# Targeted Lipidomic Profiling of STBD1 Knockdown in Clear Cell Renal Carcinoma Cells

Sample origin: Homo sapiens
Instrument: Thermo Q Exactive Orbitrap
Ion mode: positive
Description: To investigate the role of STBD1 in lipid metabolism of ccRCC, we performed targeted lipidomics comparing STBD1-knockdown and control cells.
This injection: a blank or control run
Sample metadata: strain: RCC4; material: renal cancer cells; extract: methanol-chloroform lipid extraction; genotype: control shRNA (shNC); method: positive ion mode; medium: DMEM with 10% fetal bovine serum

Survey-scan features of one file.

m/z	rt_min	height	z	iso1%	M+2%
997.5816	6.32	2.2e4	1	64	-
611.6098	6.35	5.1e4	1	45	-
600.5572	6.38	1.2e5	1	35	9
622.5392	6.38	4.0e4	-	-	-
368.3888	6.43	3.8e5	1	30	-
338.0927	6.46	8.4e4	-	-	-
216.9228	6.46	7.6e4	-	-	-
800.5812	6.46	5.5e4	1	58	-
377.3261	6.46	4.8e4	-	-	-
418.8797	6.46	4.5e4	-	-	-
414.2694	6.46	4.1e4	-	-	-
440.2172	6.46	4.0e4	-	-	-
817.4992	6.46	3.4e4	-	-	-
239.2248	6.46	2.7e4	-	-	-
288.9220	6.48	3.5e5	-	-	-
670.4084	6.48	1.4e5	-	-	-
294.9519	6.48	1.1e5	-	-	-
407.3330	6.48	1.1e5	-	-	-
413.2665	6.48	8.6e4	-	-	-
300.1444	6.48	6.8e4	-	-	-
623.5045	6.48	5.2e4	-	-	-
362.9264	6.48	4.4e4	-	-	-
229.1434	6.48	4.3e4	-	-	-
291.1948	6.48	3.7e4	-	-	-
237.2212	6.48	3.4e4	-	-	-
294.8879	6.48	3.4e4	-	-	-
658.5106	6.48	3.3e4	-	-	-
358.3676	6.48	3.1e4	-	-	-
284.8700	6.48	3.0e4	-	-	-
213.1120	6.48	2.9e4	-	-	-
218.9195	6.48	2.9e4	-	-	-
330.2636	6.48	2.9e4	-	-	-
258.2791	6.48	2.8e4	-	-	-
227.1638	6.48	2.7e4	-	-	-
290.2116	6.48	2.5e4	-	-	-
385.3497	6.48	2.5e4	-	-	-
309.2060	6.48	2.5e4	-	-	-
497.4245	6.48	2.4e4	-	-	-
310.2362	6.48	2.3e4	-	-	-
519.3681	6.51	4.4e5	1	37	-
696.4834	6.51	1.6e5	-	-	-
498.4881	6.51	1.1e5	-	-	-
385.2941	6.51	1.1e5	-	-	-
533.3479	6.51	8.0e4	-	-	-
689.2112	6.51	8.0e4	-	-	-
669.4663	6.51	7.7e4	-	-	-
688.1673	6.51	7.2e4	-	-	-
430.9141	6.51	5.4e4	-	-	-
540.4475	6.51	5.3e4	-	-	-
1327.8602	6.51	5.1e4	-	-	-
556.4423	6.51	5.0e4	-	-	-
527.4352	6.51	4.6e4	-	-	-
636.4964	6.51	4.1e4	-	-	-
280.2350	6.51	3.5e4	-	-	-
839.4822	6.51	3.4e4	-	-	-
269.1743	6.51	3.2e4	-	-	-
266.2479	6.51	3.2e4	-	-	-
314.2771	6.51	3.1e4	-	-	-
214.2526	6.51	3.0e4	-	-	-
372.3472	6.51	3.0e4	-	-	-
1113.5992	6.51	2.9e4	-	-	-
265.0032	6.51	2.7e4	-	-	-
279.0932	6.51	2.7e4	-	-	-
233.1533	6.51	2.6e4	-	-	-
239.2003	6.51	2.2e4	-	-	-
263.2369	6.51	2.2e4	-	-	-
821.5333	6.54	1.2e5	-	-	-
578.5115	6.54	9.5e4	1	47	-
562.4022	6.54	8.7e4	-	-	-
865.4970	6.54	8.3e4	1	61	-
230.2477	6.54	5.9e4	-	-	-
250.9876	6.54	5.2e4	-	-	-
285.2422	6.54	4.9e4	-	-	-
414.8684	6.54	4.3e4	-	-	-
233.1899	6.54	4.0e4	-	-	-
777.5065	6.54	4.0e4	-	-	-
269.2474	6.54	4.0e4	-	-	-
226.1799	6.54	4.0e4	-	-	-
285.2061	6.54	3.5e4	-	-	-
279.1589	6.54	3.4e4	-	-	-
297.2060	6.54	2.6e4	-	-	-
618.4648	6.56	4.3e5	1	39	-
339.2894	6.56	4.2e5	1	29	-
1378.7837	6.56	3.9e5	1	74	29
492.3238	6.56	3.6e5	1	27	-
385.2738	6.56	2.6e5	1	38	-
553.3422	6.56	2.0e5	-	-	-
838.5596	6.56	1.4e5	1	46	-
843.5154	6.56	1.2e5	1	50	-
575.3976	6.56	1.2e5	-	-	-
535.3553	6.56	1.0e5	-	-	-
590.4343	6.56	8.3e4	-	-	-
604.4495	6.56	8.2e4	-	-	-
1400.7647	6.56	7.7e4	1	89	-
576.4188	6.56	7.5e4	-	-	-
419.2345	6.56	7.3e4	-	-	-
1338.7891	6.56	6.0e4	-	-	-
1112.5955	6.59	3.0e4	-	-	-
758.5343	6.59	2.3e4	-	-	-
505.5459	6.61	2.3e4	-	-	-
414.4309	6.64	5.7e4	1	31	-
717.5551	6.64	3.0e4	-	-	-
582.5465	6.64	3.0e4	-	-	-
1153.7227	6.67	3.8e5	1	61	25
1175.7043	6.67	2.2e5	1	64	26
520.5097	6.67	1.0e5	1	33	-
1197.6871	6.67	1.0e5	1	79	30
700.5732	6.67	9.4e4	1	43	-
682.5625	6.67	6.6e4	1	52	-
1135.7122	6.67	5.0e4	1	66	-
538.5207	6.67	2.9e4	-	-	-
635.4856	6.67	2.7e4	-	-	-
862.6263	6.67	2.6e4	-	-	-
1191.6697	6.67	2.4e4	-	-	-
608.4660	6.70	8.6e4	1	38	-
311.2581	6.72	4.5e4	-	-	-
538.5931	6.72	2.5e4	1	40	-
803.5236	6.75	9.0e4	1	43	14
785.5128	6.75	4.0e4	1	44	-
442.3546	6.78	2.4e5	1	30	-
1022.6642	6.78	2.3e4	1	68	-
600.5573	6.81	1.1e5	1	46	-
622.5391	6.81	4.5e4	1	37	-
429.3734	6.81	3.1e4	-	-	-
449.3608	6.81	3.1e4	-	-	-
697.5262	6.83	1.4e5	1	43	11
614.5028	6.83	6.9e4	1	57	-
623.5045	6.83	3.8e4	-	-	-
765.5146	6.83	3.1e4	-	-	-
1112.5961	6.86	1.1e5	1	84	36
566.4188	6.86	7.4e4	1	34	-
801.5997	6.86	5.7e4	-	-	-
834.5946	6.86	4.4e4	1	41	-
1182.6755	6.86	3.5e4	1	87	46
1196.6918	6.86	3.2e4	-	-	-
856.5765	6.86	2.7e4	-	-	-
563.5493	6.89	5.3e4	1	46	-
366.3733	6.89	3.9e4	-	-	-
776.5803	6.89	3.6e4	1	44	-
387.2894	6.89	3.0e4	-	-	-
340.3577	6.89	2.8e4	-	-	-
778.5391	6.91	8.8e4	1	52	-
804.6117	6.91	3.6e4	1	51	-
926.5761	6.91	3.3e4	1	54	-
931.5312	6.91	3.2e4	1	42	-
953.5136	6.91	2.9e4	-	-	-
469.3293	6.91	2.6e4	-	-	-
649.5198	6.94	8.3e4	1	52	-
304.3000	6.94	4.0e4	-	-	-
909.5496	6.94	3.1e4	1	62	-
1358.8191	6.97	1.0e5	1	79	29
549.4885	6.97	7.2e4	1	36	-
1380.7999	6.97	6.8e4	1	86	-
750.5654	6.97	6.2e4	1	45	-
831.5001	6.97	2.2e4	-	-	-
368.3524	7.00	2.8e5	1	21	-
700.4892	7.00	2.3e5	1	36	10
429.0891	7.00	1.4e5	1	41	27
640.5157	7.00	9.8e4	1	57	-
497.5409	7.00	5.1e4	-	-	-
768.4769	7.00	4.7e4	1	63	-
466.1421	7.00	2.4e4	-	-	-
809.5184	7.00	2.3e4	-	-	-
363.2893	7.00	2.3e4	-	-	-
567.5829	7.02	2.1e5	1	43	8
337.2737	7.02	3.8e4	-	-	-
808.5146	7.02	2.7e4	-	-	-
464.4467	7.05	3.9e5	1	48	10
723.5417	7.05	3.0e5	1	44	10
482.4572	7.05	1.5e5	-	-	-
483.4615	7.05	8.0e4	-	-	-
860.6103	7.05	5.6e4	-	-	-
791.5291	7.05	5.5e4	-	-	-
540.5356	7.05	4.6e4	-	-	-
882.5909	7.05	3.1e4	-	-	-
804.5545	7.07	1.1e5	1	51	17
1155.7377	7.07	8.5e4	1	64	-
1177.7191	7.07	6.8e4	1	58	-
854.5699	7.07	5.1e4	1	53	-
599.5040	7.10	1.7e5	1	38	-
881.5156	7.10	7.5e4	1	40	-
876.5602	7.10	6.6e4	-	-	-
857.5154	7.10	5.0e4	1	49	-
859.5326	7.10	5.0e4	-	-	-
903.4984	7.10	4.4e4	-	-	-
801.5989	7.13	1.0e5	1	55	-
576.5074	7.13	6.1e4	-	-	-
684.4833	7.13	5.4e4	-	-	-
834.5284	7.13	4.1e4	-	-	-
879.4979	7.13	3.6e4	1	43	-
794.4932	7.16	3.8e4	-	-	-
852.5600	7.16	3.3e4	-	-	-
473.2652	7.16	2.3e4	-	-	-
438.5037	7.18	1.2e5	1	30	-
657.6508	7.18	1.1e5	1	51	-
701.5232	7.18	6.9e4	-	-	-
835.5330	7.18	6.0e4	1	51	-
438.1969	7.18	3.6e4	-	-	-
665.5119	7.18	3.6e4	-	-	-
987.4713	7.18	3.1e4	-	-	-
792.5552	7.18	2.7e4	-	-	-
353.2681	7.18	2.5e4	-	-	-
352.2462	7.18	2.5e4	-	-	-
902.5756	7.21	3.6e5	1	42	19
907.5307	7.21	3.5e5	1	42	18
885.5490	7.21	2.6e5	1	58	22
929.5138	7.21	2.1e5	1	57	-
874.5572	7.21	1.7e5	1	42	-
726.5046	7.21	1.6e5	1	54	-
754.5359	7.21	1.5e5	1	43	-
575.5038	7.21	1.3e5	-	-	-
556.5113	7.21	7.0e4	-	-	-
997.4999	7.21	6.3e4	1	55	-
495.5256	7.21	5.9e4	-	-	-
314.2688	7.21	5.8e4	-	-	-
614.4843	7.21	5.5e4	-	-	-
221.1534	7.21	3.7e4	-	-	-
734.4971	7.21	3.7e4	-	-	-
280.2635	7.21	3.5e4	-	-	-
550.4611	7.21	3.4e4	-	-	-
415.2228	7.21	3.2e4	-	-	-
664.4581	7.21	3.1e4	-	-	-
257.1746	7.21	2.8e4	-	-	-
369.2635	7.21	2.8e4	-	-	-
343.2476	7.21	2.8e4	-	-	-
227.2004	7.21	2.8e4	-	-	-
610.1851	7.21	2.7e4	-	-	-
245.1383	7.21	2.7e4	-	-	-
729.5270	7.21	2.6e4	-	-	-
243.1588	7.21	2.4e4	-	-	-
392.2879	7.21	2.4e4	-	-	-
512.4725	7.23	1.7e5	-	-	-
796.5638	7.23	1.1e5	-	-	-
700.5170	7.23	9.4e4	-	-	-
512.4175	7.23	5.9e4	-	-	-
738.5652	7.23	5.4e4	-	-	-
265.2161	7.23	4.5e4	-	-	-
384.3343	7.23	4.5e4	-	-	-
265.1796	7.23	4.0e4	-	-	-
283.2629	7.23	4.0e4	-	-	-
299.2216	7.23	3.9e4	-	-	-
270.2426	7.23	3.9e4	-	-	-
241.1431	7.23	3.0e4	-	-	-
211.1326	7.23	3.0e4	-	-	-
242.1205	7.23	2.5e4	-	-	-
206.1903	7.23	2.4e4	-	-	-
217.1049	7.23	2.4e4	-	-	-
694.5230	7.26	3.8e5	1	41	-
681.4726	7.26	3.6e5	1	42	-
703.4547	7.26	3.2e5	1	44	-
782.5936	7.26	2.7e5	1	50	-
768.5779	7.26	2.6e5	1	59	-
547.3998	7.26	2.4e5	1	35	-
651.5353	7.26	1.4e5	1	23	-
511.5040	7.26	1.2e5	-	-	-
725.5104	7.26	1.2e5	-	-	-
754.5667	7.26	9.7e4	-	-	-
413.3259	7.26	8.3e4	-	-	-
529.3891	7.26	8.0e4	-	-	-
712.5150	7.26	8.0e4	-	-	-
717.4257	7.26	7.4e4	-	-	-
933.5457	7.26	5.2e4	-	-	-
475.2977	7.26	5.2e4	-	-	-
325.2735	7.26	4.2e4	-	-	-
911.5659	7.26	4.1e4	-	-	-
584.4737	7.26	3.5e4	-	-	-
658.5102	7.26	3.1e4	-	-	-
614.5728	7.26	3.0e4	-	-	-
206.1539	7.26	2.8e4	-	-	-
264.1958	7.26	2.8e4	-	-	-
281.2110	7.26	2.6e4	-	-	-
272.9443	7.26	2.3e4	-	-	-
346.8806	7.26	2.3e4	-	-	-
502.3746	7.26	2.2e4	-	-	-
453.1677	7.26	2.2e4	-	-	-
719.4290	7.29	1.8e5	-	-	-
739.5262	7.29	1.4e5	-	-	-
672.5418	7.29	1.4e5	-	-	-
740.5490	7.29	8.4e4	-	-	-
654.5300	7.29	7.5e4	1	53	-
699.5410	7.29	6.8e4	-	-	-
528.4988	7.29	5.3e4	-	-	-
677.5599	7.31	3.5e5	1	39	10
762.5078	7.31	4.2e4	1	42	-
420.8852	7.31	2.8e4	-	-	-
928.5601	7.34	2.2e5	1	73	31
942.5772	7.34	2.0e5	1	71	30
899.5100	7.34	1.5e5	1	64	23
863.4383	7.34	1.5e5	1	62	35
707.3832	7.34	1.4e5	1	52	20
573.3099	7.34	1.3e5	1	40	-
914.5457	7.34	7.2e4	1	85	-
1159.6861	7.34	5.1e4	1	66	-
549.4881	7.34	4.2e4	1	31	-
841.4561	7.34	3.8e4	1	63	-
879.4131	7.34	3.5e4	1	74	-
968.1758	7.34	3.3e4	-	-	-
760.5149	7.34	3.2e4	-	-	-
427.2518	7.34	2.9e4	-	-	-
872.4999	7.34	2.3e4	-	-	-
613.6249	7.37	2.1e5	1	45	-
601.5200	7.37	1.1e5	1	38	-
885.4937	7.37	8.2e4	-	-	-
883.5313	7.37	3.4e4	-	-	-
878.5757	7.37	3.3e4	1	48	-
861.5491	7.37	3.2e4	1	70	-
905.5134	7.37	2.4e4	-	-	-
538.5202	7.40	7.0e4	1	38	-
731.5423	7.45	3.1e5	1	29	-
698.5572	7.45	9.7e4	1	43	-
680.5463	7.45	5.8e4	-	-	-
945.6606	7.45	3.9e4	2	78	-
738.6476	7.45	2.9e4	1	42	-
689.5599	7.48	5.5e5	1	42	9
720.5390	7.48	2.4e5	1	46	-
496.5092	7.48	1.5e5	1	31	-
711.5417	7.48	1.2e5	1	45	-
703.5752	7.48	6.6e4	1	43	-
482.5300	7.48	5.2e4	1	30	-
856.5856	7.48	4.7e4	1	59	-
852.5598	7.51	3.1e5	1	50	12
830.5776	7.51	2.3e5	1	44	-
874.5416	7.51	2.1e5	1	44	14
625.5199	7.51	1.9e5	1	46	-
681.3646	7.51	7.0e4	1	53	-
907.5318	7.51	6.8e4	1	62	-
885.5492	7.51	6.1e4	1	51	-
942.5293	7.51	6.1e4	1	41	-
902.5767	7.51	5.8e4	-	-	-
929.5142	7.51	4.7e4	1	53	-
809.6847	7.51	4.4e4	1	40	-
850.2521	7.51	4.0e4	1	67	-
923.6475	7.51	3.8e4	2	108	-
868.5239	7.51	3.1e4	-	-	-
368.3889	7.51	2.8e4	-	-	-
1010.5158	7.51	2.6e4	-	-	-
840.5761	7.51	2.5e4	-	-	-
725.5571	7.51	2.3e4	-	-	-
847.6045	7.53	1.7e5	1	55	16
569.5417	7.53	5.5e4	-	-	-
408.3691	7.53	4.0e4	-	-	-
698.3909	7.53	3.4e4	1	47	-
768.4671	7.53	2.9e4	-	-	-
769.4707	7.53	2.8e4	-	-	-
792.5532	7.53	2.5e4	1	42	-
745.5000	7.53	2.4e4	-	-	-
628.5881	7.56	1.1e5	1	47	-
563.5040	7.56	2.9e4	-	-	-
650.5700	7.56	2.9e4	-	-	-
473.2651	7.56	2.3e4	-	-	-
1340.9009	7.59	5.1e4	2	144	-
901.6343	7.59	4.8e4	2	87	-
688.4923	7.59	3.5e4	1	49	-
782.4889	7.59	3.0e4	1	51	-
692.5231	7.61	2.8e5	1	39	11
714.5046	7.61	3.4e4	-	-	-
802.5362	7.64	2.0e5	1	59	-
525.4988	7.64	7.6e4	-	-	-
870.5246	7.64	4.8e4	-	-	-
485.5058	7.64	4.5e4	-	-	-
313.2736	7.67	3.7e5	1	21	-
627.5350	7.67	2.3e5	1	42	-
771.5151	7.67	1.2e5	1	45	-
909.5472	7.67	9.0e4	1	49	-
749.5331	7.67	7.9e4	1	58	-
904.5907	7.67	7.8e4	1	56	-
793.4976	7.67	7.8e4	-	-	-
887.5646	7.67	7.7e4	1	55	-
589.5194	7.67	6.0e4	-	-	-
931.5286	7.67	5.2e4	1	41	-
385.2737	7.67	5.2e4	-	-	-
879.6207	7.67	4.4e4	2	139	-
871.5278	7.67	4.3e4	-	-	-
724.6321	7.67	3.6e4	-	-	-
432.2383	7.67	3.5e4	-	-	-
1215.7705	7.69	7.1e4	1	78	-
736.5854	7.69	6.1e4	-	-	-
468.3901	7.69	5.1e4	-	-	-
281.2474	7.69	4.3e4	-	-	-
311.2579	7.69	3.9e4	-	-	-
882.6009	7.69	3.8e4	-	-	-
233.1534	7.69	3.2e4	-	-	-
318.3003	7.69	3.1e4	-	-	-
213.1121	7.69	2.9e4	-	-	-
497.4245	7.69	2.8e4	-	-	-
262.2527	7.69	2.7e4	-	-	-
248.1643	7.69	2.5e4	-	-	-
557.4458	7.69	2.5e4	-	-	-
726.5317	7.72	5.8e5	1	59	17
703.4542	7.72	5.3e5	1	46	8
712.5147	7.72	4.5e5	1	45	-
719.4287	7.72	3.7e5	1	56	12
547.3996	7.72	3.3e5	1	39	-
696.5389	7.72	1.4e5	-	-	-
810.5284	7.72	1.1e5	-	-	-
724.5152	7.72	1.1e5	-	-	-
561.3791	7.72	6.4e4	-	-	-
413.3261	7.72	6.4e4	-	-	-
276.1955	7.72	4.5e4	-	-	-
600.4684	7.72	4.4e4	-	-	-
